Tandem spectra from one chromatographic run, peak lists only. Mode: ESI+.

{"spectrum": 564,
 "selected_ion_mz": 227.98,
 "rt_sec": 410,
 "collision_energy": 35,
 "data": [[186.877,100]]}

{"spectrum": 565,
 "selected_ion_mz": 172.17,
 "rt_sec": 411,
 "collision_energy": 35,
 "data": [[125.838,2],[130.915,100],[151.146,3],[154.066,8],[154.983,8]]}

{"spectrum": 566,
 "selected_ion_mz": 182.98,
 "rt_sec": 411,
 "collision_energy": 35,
 "data": [[141.922,100]]}

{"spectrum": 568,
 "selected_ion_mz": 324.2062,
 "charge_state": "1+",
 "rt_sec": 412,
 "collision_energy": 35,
 "data": [[212.060,3],[268.167,100]]}

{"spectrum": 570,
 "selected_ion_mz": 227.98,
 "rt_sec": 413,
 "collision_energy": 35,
 "data": [[186.944,100],[210.050,2]]}

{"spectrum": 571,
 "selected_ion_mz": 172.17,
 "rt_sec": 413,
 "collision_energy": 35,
 "data": [[87.862,31],[89.072,11],[112.040,16],[113.025,66],[125.886,100],[148.889,69],[152.026,26],[154.148,88],[155.036,47],[160.102,44]]}

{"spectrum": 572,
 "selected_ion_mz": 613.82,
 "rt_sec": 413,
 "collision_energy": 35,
 "data": [[355.311,18],[356.923,18],[358.415,23],[562.607,100],[567.181,88],[609.399,60]]}

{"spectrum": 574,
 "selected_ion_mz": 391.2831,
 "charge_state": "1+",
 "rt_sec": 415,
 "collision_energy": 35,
 "data": [[149.052,100],[150.070,42],[167.084,95],[168.034,30],[259.869,42],[278.115,33],[278.811,34],[279.845,69],[336.216,13],[375.025,6]]}

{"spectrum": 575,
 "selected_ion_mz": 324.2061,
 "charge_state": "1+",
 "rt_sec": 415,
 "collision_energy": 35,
 "data": [[268.208,29],[269.151,100]]}

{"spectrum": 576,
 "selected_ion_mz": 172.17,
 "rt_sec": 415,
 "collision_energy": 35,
 "data": [[115.991,18],[126.013,14],[127.146,19],[131.846,12],[136.120,5],[140.029,9],[151.834,41],[153.955,100],[155.004,5]]}

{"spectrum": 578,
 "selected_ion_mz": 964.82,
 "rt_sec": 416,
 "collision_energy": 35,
 "data": [[878.613,100]]}

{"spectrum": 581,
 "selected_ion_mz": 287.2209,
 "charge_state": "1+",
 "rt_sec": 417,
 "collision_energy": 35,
 "data": [[156.938,22],[172.883,18],[187.057,16],[189.012,22],[222.863,23],[225.110,60],[241.094,35],[265.127,9],[269.233,100],[270.173,19]]}

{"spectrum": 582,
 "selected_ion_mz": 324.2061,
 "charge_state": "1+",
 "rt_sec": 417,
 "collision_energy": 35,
 "data": [[213.134,2],[268.178,28],[269.176,100]]}

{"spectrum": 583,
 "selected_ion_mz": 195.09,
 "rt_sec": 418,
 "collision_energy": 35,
 "data": [[88.972,4],[132.856,5],[137.928,100],[151.037,3],[153.885,4],[177.061,5]]}

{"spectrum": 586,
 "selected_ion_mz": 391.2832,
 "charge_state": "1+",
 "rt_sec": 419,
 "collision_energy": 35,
 "data": [[148.979,100],[149.930,36],[166.803,28],[260.127,9],[260.862,19],[278.893,20],[280.127,26],[351.012,10],[373.742,9],[374.974,11]]}

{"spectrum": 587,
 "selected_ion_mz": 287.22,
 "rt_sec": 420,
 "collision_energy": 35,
 "data": [[87.072,41],[110.891,44],[174.897,32],[226.176,21],[241.157,100],[245.919,46],[246.898,94]]}

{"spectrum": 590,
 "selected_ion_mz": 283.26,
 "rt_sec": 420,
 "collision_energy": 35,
 "data": [[113.065,4],[121.109,7],[135.041,12],[165.019,7],[191.197,4],[223.062,6],[241.861,23],[247.223,48],[265.248,100],[266.901,6]]}

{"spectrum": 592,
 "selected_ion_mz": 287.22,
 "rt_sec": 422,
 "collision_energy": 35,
 "data": [[124.889,18],[175.050,31],[199.129,31],[225.132,18],[227.095,37],[240.730,22],[242.133,22],[242.918,36],[245.916,32],[269.037,100]]}

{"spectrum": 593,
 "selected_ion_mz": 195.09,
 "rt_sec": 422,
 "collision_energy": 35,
 "data": [[88.868,3],[110.891,4],[135.053,4],[138.027,100],[139.184,2],[152.957,5],[153.841,2],[167.844,3],[177.094,11]]}

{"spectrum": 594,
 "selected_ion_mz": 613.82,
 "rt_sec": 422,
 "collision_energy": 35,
 "data": [[357.082,32],[583.900,100],[590.363,78],[595.585,31],[597.249,12]]}

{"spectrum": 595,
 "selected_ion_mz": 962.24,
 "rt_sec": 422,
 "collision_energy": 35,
 "data": [[443.624,56],[732.870,67],[819.693,100],[941.872,39]]}

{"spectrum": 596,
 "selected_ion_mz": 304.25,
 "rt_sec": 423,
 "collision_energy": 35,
 "data": [[199.088,13],[252.990,6],[258.980,26],[262.955,100],[263.963,99],[269.104,11],[276.751,8],[281.333,9],[286.733,72],[287.352,5]]}

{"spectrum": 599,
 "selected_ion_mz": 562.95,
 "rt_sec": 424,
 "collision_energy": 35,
 "data": [[435.050,30],[516.476,15],[553.965,100]]}

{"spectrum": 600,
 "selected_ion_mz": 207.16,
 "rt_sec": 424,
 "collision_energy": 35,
 "data": [[89.007,12],[133.034,49],[145.033,50],[151.067,100],[159.203,2],[161.143,6],[165.037,3],[166.814,7],[188.937,10]]}

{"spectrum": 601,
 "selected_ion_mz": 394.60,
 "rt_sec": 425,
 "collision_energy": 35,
 "data": [[150.990,24],[151.910,11],[264.938,10],[281.131,46],[293.077,15],[339.063,26],[350.303,25],[351.779,25],[377.227,100]]}

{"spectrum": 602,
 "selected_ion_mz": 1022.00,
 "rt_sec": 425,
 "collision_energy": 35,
 "data": [[555.176,4],[566.262,5],[666.468,5],[678.080,22],[688.601,3],[778.307,21],[790.018,14],[890.174,100],[891.108,8],[973.825,5]]}

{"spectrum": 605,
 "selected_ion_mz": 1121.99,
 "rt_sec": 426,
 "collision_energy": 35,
 "data": [[766.222,7],[778.156,7],[790.286,5],[878.089,27],[879.352,6],[890.116,31],[891.336,8],[990.048,100],[990.948,17],[1121.974,41]]}

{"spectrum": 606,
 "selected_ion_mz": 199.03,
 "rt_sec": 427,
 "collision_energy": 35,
 "data": [[80.915,8],[93.002,12],[96.978,18],[106.974,13],[110.999,19],[121.087,9],[128.059,6],[158.007,100],[162.978,6],[181.063,24]]}

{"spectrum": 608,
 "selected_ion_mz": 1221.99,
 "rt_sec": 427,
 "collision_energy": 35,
 "data": [[778.147,6],[878.197,30],[890.237,13],[977.992,17],[979.087,7],[990.174,40],[990.985,6],[1090.094,100],[1091.043,23],[1199.334,4]]}

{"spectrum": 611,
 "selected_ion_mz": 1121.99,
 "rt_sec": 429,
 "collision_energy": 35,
 "data": [[514.180,11],[561.260,12],[646.127,12],[777.874,9],[878.288,60],[879.462,27],[889.921,58],[990.126,100],[994.143,13]]}

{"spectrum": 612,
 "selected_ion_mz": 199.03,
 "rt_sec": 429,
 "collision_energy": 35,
 "data": [[81.033,7],[82.906,21],[94.967,7],[96.908,21],[107.096,11],[111.056,21],[114.106,7],[120.919,16],[157.914,100],[180.911,19]]}

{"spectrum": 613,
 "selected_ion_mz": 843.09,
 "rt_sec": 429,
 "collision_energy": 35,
 "data": [[451.077,24],[757.873,26],[774.722,35],[810.421,100],[812.234,56],[828.554,53],[833.619,44]]}

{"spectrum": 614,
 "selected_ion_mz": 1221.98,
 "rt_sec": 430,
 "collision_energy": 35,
 "data": [[634.444,8],[779.328,6],[858.143,11],[878.036,19],[879.163,11],[970.291,6],[978.103,10],[979.082,11],[990.145,67],[1090.091,100]]}

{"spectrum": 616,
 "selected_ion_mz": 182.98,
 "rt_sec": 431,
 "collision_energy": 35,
 "data": [[141.922,100],[159.684,3]]}

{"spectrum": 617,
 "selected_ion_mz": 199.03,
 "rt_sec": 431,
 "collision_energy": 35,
 "data": [[80.912,8],[82.982,13],[92.957,7],[96.923,18],[107.016,7],[111.001,13],[121.071,10],[157.923,100],[163.196,10],[181.187,10]]}

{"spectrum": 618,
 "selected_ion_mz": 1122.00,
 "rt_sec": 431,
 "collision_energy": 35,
 "data": [[678.008,6],[765.899,12],[778.055,7],[790.453,11],[878.159,31],[879.255,5],[890.131,56],[969.974,7],[990.114,100],[991.103,32]]}

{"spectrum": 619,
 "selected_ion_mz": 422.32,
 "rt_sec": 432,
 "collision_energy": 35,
 "data": [[276.048,4],[341.967,12],[343.673,28],[375.663,12],[390.950,100],[399.823,9],[405.076,10],[410.488,8]]}

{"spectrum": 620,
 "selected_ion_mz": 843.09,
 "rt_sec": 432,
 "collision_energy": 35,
 "data": [[732.860,100],[761.070,38],[778.814,59],[806.911,16]]}

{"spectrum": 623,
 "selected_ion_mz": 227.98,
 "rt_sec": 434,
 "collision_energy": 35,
 "data": [[186.832,100]]}

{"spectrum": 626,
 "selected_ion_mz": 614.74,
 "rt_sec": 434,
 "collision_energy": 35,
 "data": [[543.874,57],[551.950,33],[596.034,100]]}

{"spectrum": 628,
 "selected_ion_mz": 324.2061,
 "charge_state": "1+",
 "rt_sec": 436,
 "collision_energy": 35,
 "data": [[212.036,2],[268.162,100]]}

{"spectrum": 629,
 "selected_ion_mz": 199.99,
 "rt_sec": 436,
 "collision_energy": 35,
 "data": [[158.927,100]]}

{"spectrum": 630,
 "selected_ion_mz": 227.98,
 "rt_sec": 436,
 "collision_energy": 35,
 "data": [[186.856,100],[207.238,2],[210.139,3]]}

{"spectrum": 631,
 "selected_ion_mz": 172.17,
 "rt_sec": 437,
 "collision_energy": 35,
 "data": [[130.928,100],[144.090,3],[154.040,15],[155.018,3]]}

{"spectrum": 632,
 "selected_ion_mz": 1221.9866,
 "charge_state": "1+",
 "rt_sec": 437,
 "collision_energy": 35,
 "data": [[766.244,9],[778.115,16],[879.322,23],[890.087,10],[978.096,21],[989.985,77],[991.026,10],[1090.057,100],[1091.066,21],[1194.447,8]]}

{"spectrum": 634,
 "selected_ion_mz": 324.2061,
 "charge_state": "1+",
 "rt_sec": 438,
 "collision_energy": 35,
 "data": [[212.142,3],[268.131,100]]}

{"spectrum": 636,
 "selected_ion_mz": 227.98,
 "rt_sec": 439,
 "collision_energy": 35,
 "data": [[186.880,100],[210.244,4]]}

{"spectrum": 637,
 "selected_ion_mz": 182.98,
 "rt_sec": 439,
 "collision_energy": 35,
 "data": [[141.894,100]]}

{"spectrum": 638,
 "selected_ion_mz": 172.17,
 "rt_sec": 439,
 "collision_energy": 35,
 "data": [[130.841,100],[153.912,8]]}

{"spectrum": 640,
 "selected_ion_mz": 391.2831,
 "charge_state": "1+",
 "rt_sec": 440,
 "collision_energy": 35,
 "data": [[148.961,100],[150.079,85],[167.056,72],[267.147,11],[269.808,18],[279.035,47],[280.140,61],[347.111,17],[351.020,21],[369.373,17]]}

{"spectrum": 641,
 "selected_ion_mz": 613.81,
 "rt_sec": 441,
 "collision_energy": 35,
 "data": [[521.506,29],[536.653,21],[566.165,11],[568.138,41],[571.261,28],[573.128,57],[592.441,100],[612.125,22]]}

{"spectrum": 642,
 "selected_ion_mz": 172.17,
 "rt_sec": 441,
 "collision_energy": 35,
 "data": [[126.070,2],[130.832,100],[154.992,4]]}

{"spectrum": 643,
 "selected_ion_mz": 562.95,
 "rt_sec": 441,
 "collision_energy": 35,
 "data": [[418.203,65],[422.825,100]]}

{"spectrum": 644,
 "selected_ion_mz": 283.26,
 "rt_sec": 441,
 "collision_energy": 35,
 "data": [[135.021,8],[136.907,6],[163.186,5],[182.827,7],[196.158,4],[241.182,12],[241.926,37],[247.230,40],[257.148,4],[265.213,100]]}

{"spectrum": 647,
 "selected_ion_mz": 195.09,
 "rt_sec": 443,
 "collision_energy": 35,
 "data": [[133.006,5],[137.944,100],[150.977,3],[153.959,2],[163.085,4],[176.991,6]]}

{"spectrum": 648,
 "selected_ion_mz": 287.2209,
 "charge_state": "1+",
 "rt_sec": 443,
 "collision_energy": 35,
 "data": [[150.907,26],[199.238,100],[209.041,34],[231.078,28],[242.076,44],[243.935,28],[246.934,26],[269.146,61],[271.080,62]]}

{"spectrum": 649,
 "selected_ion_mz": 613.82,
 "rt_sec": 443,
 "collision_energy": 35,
 "data": [[560.031,77],[573.099,71],[593.260,69],[601.188,100]]}

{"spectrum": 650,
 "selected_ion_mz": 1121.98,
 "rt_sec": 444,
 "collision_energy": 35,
 "data": [[678.229,9],[778.208,17],[790.064,16],[858.011,8],[878.096,26],[878.999,16],[890.157,41],[989.943,100],[990.571,7],[991.226,19]]}

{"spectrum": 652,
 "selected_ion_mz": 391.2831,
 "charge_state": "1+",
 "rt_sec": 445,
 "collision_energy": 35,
 "data": [[148.969,100],[149.997,41],[166.970,51],[261.754,19],[279.145,31],[280.076,21],[333.044,10],[360.242,22],[372.393,10],[374.250,33]]}

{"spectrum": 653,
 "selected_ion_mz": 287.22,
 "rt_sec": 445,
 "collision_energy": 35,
 "data": [[124.948,37],[135.103,14],[148.976,12],[207.030,13],[224.834,71],[229.188,34],[245.994,51],[259.157,13],[269.155,100],[269.973,23]]}

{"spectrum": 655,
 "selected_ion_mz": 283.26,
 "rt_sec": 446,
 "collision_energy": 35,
 "data": [[94.875,8],[108.855,11],[213.080,8],[241.172,9],[242.018,14],[247.264,53],[263.034,10],[265.196,100],[267.181,6],[268.005,5]]}

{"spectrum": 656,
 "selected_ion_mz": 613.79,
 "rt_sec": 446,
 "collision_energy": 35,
 "data": [[373.180,70],[423.090,93],[585.000,100],[596.907,68]]}

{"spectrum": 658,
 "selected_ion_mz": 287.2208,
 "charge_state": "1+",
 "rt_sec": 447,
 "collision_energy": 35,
 "data": [[150.880,43],[175.056,29],[187.007,94],[199.077,45],[223.027,35],[224.952,30],[245.922,77],[251.046,34],[269.259,67],[270.279,100]]}

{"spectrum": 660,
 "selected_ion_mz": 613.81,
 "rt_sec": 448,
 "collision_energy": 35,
 "data": [[382.110,22],[403.598,44],[599.693,100]]}

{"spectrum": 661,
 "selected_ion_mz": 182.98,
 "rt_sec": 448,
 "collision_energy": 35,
 "data": [[141.898,100]]}

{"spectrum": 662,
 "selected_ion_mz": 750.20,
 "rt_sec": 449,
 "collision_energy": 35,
 "data": [[588.451,100],[731.676,23]]}

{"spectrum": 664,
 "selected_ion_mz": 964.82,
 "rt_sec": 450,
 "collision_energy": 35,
 "data": [[674.781,100]]}

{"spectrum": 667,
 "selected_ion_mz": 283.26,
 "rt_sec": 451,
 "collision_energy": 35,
 "data": [[108.926,6],[110.882,6],[151.059,12],[191.185,15],[227.176,13],[238.881,6],[241.147,8],[241.892,10],[247.217,60],[265.330,100]]}

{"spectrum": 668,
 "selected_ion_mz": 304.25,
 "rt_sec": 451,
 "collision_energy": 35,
 "data": [[218.830,8],[255.757,3],[258.012,8],[259.015,22],[262.811,100],[263.885,54],[273.198,5],[274.021,4],[286.083,24],[286.965,59]]}

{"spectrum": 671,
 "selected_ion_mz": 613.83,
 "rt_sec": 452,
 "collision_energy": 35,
 "data": [[357.389,54],[456.064,29],[567.228,100],[572.703,80],[593.695,61],[604.879,41]]}

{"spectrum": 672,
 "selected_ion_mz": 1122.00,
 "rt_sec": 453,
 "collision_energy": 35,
 "data": [[343.250,6],[567.180,10],[578.111,4],[666.218,11],[767.135,10],[778.323,12],[878.547,17],[879.248,30],[989.906,100],[991.242,20]]}

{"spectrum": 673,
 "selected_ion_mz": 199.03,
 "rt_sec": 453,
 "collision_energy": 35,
 "data": [[70.913,4],[81.046,5],[82.945,11],[92.894,6],[95.036,6],[96.961,8],[111.043,14],[120.978,13],[157.929,100],[181.021,12]]}

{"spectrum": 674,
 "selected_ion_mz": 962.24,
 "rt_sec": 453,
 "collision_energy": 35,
 "data": [[620.198,92],[881.221,100]]}

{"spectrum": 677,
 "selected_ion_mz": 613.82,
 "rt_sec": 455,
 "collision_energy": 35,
 "data": [[358.222,57],[516.615,59],[567.564,29],[573.025,100],[583.610,13],[587.124,48],[595.925,13],[605.284,35]]}

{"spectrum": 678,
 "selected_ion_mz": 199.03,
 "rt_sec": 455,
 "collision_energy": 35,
 "data": [[68.976,6],[82.986,7],[92.944,8],[96.939,16],[106.978,14],[109.020,6],[111.034,17],[121.067,10],[157.951,100],[163.058,6]]}

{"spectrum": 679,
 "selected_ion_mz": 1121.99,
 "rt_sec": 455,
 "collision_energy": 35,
 "data": [[666.130,11],[756.079,10],[758.230,14],[777.748,8],[878.111,19],[878.946,12],[890.001,47],[891.424,14],[990.027,100],[991.192,32]]}

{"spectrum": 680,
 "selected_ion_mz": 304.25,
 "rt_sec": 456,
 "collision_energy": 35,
 "data": [[219.928,4],[226.085,4],[258.948,12],[262.836,100],[264.008,25],[277.205,5],[280.821,33],[286.283,25],[286.974,51]]}

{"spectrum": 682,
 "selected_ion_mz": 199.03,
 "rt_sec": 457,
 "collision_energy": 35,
 "data": [[82.972,20],[85.047,4],[97.001,12],[100.093,4],[106.904,4],[111.153,10],[120.980,6],[139.073,5],[157.902,100],[181.069,20]]}

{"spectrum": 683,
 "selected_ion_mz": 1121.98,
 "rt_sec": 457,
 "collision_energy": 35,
 "data": [[666.256,24],[667.138,11],[778.210,18],[878.201,33],[878.955,25],[890.190,32],[891.285,16],[970.124,12],[990.031,100],[991.075,27]]}

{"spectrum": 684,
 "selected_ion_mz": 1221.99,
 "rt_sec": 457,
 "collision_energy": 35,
 "data": [[666.382,8],[766.098,11],[878.050,29],[879.143,8],[890.046,18],[978.336,10],[979.244,7],[990.061,42],[1090.078,100],[1090.994,19]]}

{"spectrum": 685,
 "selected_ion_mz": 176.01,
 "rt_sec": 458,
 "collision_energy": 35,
 "data": [[121.848,5],[129.996,13],[135.020,33],[147.966,4],[155.191,22],[157.986,100],[158.940,8],[164.082,3]]}

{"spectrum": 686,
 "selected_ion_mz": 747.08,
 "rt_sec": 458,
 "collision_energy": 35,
 "data": [[734.940,100]]}

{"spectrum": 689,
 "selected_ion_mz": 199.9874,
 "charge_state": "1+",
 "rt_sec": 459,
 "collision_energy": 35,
 "data": [[158.889,100]]}

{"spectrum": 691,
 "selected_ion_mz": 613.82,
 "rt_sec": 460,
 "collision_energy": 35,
 "data": [[554.546,76],[567.985,32],[595.806,100]]}

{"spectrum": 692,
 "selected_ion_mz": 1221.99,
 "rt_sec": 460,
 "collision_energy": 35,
 "data": [[755.198,7],[779.173,8],[865.889,10],[889.980,13],[978.147,16],[979.263,5],[989.958,40],[991.186,5],[1090.000,100],[1090.979,23]]}

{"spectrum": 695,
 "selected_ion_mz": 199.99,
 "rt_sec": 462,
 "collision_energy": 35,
 "data": [[158.925,100]]}

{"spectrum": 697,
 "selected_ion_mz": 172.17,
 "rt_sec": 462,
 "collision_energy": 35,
 "data": [[89.932,8],[130.914,100],[148.852,2],[153.763,7]]}

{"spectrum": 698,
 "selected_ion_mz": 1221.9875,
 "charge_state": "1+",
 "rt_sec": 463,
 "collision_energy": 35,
 "data": [[666.983,16],[778.139,28],[878.217,35],[890.169,56],[978.043,32],[979.151,16],[990.004,51],[991.136,21],[1090.118,100],[1090.999,13]]}

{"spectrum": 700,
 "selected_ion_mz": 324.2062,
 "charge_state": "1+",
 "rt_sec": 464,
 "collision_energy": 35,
 "data": [[212.126,4],[268.146,100]]}

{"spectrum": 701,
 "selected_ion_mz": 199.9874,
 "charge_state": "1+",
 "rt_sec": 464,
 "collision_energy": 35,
 "data": [[158.868,100]]}

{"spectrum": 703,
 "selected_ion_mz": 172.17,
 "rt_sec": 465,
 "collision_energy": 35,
 "data": [[71.932,5],[97.858,6],[112.840,12],[114.086,11],[125.868,46],[144.129,16],[148.841,40],[152.996,12],[154.131,100],[155.066,19]]}

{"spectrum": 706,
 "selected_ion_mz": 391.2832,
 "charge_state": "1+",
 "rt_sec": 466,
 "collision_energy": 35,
 "data": [[148.968,100],[149.937,19],[167.071,15],[167.921,15],[260.928,24],[278.831,35],[279.992,41],[312.246,4],[361.272,3],[384.775,28]]}

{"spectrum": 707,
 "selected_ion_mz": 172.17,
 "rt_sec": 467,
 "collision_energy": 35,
 "data": [[125.908,2],[130.918,100],[148.949,4],[152.008,2],[154.079,3],[155.041,3]]}

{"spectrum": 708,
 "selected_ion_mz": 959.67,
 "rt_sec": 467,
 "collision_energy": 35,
 "data": [[940.524,100]]}

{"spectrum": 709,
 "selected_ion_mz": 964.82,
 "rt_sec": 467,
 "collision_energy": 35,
 "data": [[509.549,100]]}

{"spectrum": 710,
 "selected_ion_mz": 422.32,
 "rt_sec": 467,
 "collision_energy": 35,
 "data": [[390.516,100]]}

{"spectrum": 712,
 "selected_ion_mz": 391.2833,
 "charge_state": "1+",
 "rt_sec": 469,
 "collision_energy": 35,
 "data": [[148.976,100],[167.982,54],[261.967,13],[279.138,30],[279.996,47],[289.075,7]]}

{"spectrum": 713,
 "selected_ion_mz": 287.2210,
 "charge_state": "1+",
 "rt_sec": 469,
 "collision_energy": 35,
 "data": [[162.883,100],[198.922,69],[225.170,94],[246.051,77],[268.820,94]]}

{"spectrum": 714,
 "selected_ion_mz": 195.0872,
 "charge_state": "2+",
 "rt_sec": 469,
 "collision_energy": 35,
 "data": [[88.960,3],[133.118,4],[138.024,100],[152.805,2],[153.922,3],[176.999,7]]}

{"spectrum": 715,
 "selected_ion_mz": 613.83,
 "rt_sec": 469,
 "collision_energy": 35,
 "data": [[247.162,6],[458.325,5],[546.031,23],[552.888,7],[588.023,32],[591.346,9],[594.307,21],[599.392,29],[600.731,7],[603.121,100]]}

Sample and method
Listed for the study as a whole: food metagenome, blank sample
Acquired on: LTQ-FT (Thermo Fisher Scientific)
This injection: food: Honey; organism: food metagenome
Title: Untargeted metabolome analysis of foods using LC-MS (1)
